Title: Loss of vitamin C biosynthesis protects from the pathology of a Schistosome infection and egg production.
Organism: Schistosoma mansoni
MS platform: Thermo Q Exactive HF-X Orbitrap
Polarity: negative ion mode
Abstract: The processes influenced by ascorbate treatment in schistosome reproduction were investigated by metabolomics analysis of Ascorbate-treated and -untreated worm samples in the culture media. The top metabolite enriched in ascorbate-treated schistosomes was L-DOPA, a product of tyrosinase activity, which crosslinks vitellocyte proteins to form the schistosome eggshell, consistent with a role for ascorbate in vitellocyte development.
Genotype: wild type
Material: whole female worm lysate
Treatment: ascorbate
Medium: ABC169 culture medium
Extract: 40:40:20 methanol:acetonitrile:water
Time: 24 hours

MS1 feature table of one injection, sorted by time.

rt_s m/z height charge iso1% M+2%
145 95.025 2.4e5 - - -
145 435.097 1.9e5 - - -
145 186.911 1.9e5 - - -
145 155.111 1.8e5 - - -
145 197.049 1.6e5 - - -
145 280.236 1.6e5 - - -
145 147.980 1.5e5 - - -
146 297.153 2.5e6 1 23 -
146 209.916 7.3e5 - - -
146 722.513 6.8e5 - - -
146 398.200 6.0e5 1 29 -
146 182.905 5.4e5 - - -
146 748.529 5.0e5 1 38 -
146 236.096 4.2e5 - - -
146 116.942 3.5e5 - - -
146 845.611 3.4e5 - - -
146 283.176 3.1e5 - - -
146 447.134 2.9e5 - - -
146 847.626 2.4e5 - - -
146 147.913 1.8e5 - - -
146 205.812 1.4e5 - - -
146 245.845 1.2e5 - - -
147 149.905 2.5e6 - - -
147 248.973 8.7e5 - - -
147 151.903 8.5e5 - - -
147 182.915 7.8e5 - - -
147 125.902 5.2e5 - - -
147 153.900 4.1e5 - - -
147 793.558 3.4e5 - - -
147 372.197 3.1e5 - - -
147 181.992 2.3e5 - - -
147 191.943 1.8e5 - - -
147 138.020 1.5e5 - - -
148 114.945 5.1e5 - - -
148 179.989 4.3e5 - - -
148 135.049 3.7e5 - - -
148 184.904 2.9e5 - - -
148 283.354 2.5e5 - - -
148 144.111 2.4e5 - - -
148 313.239 1.9e5 - - -
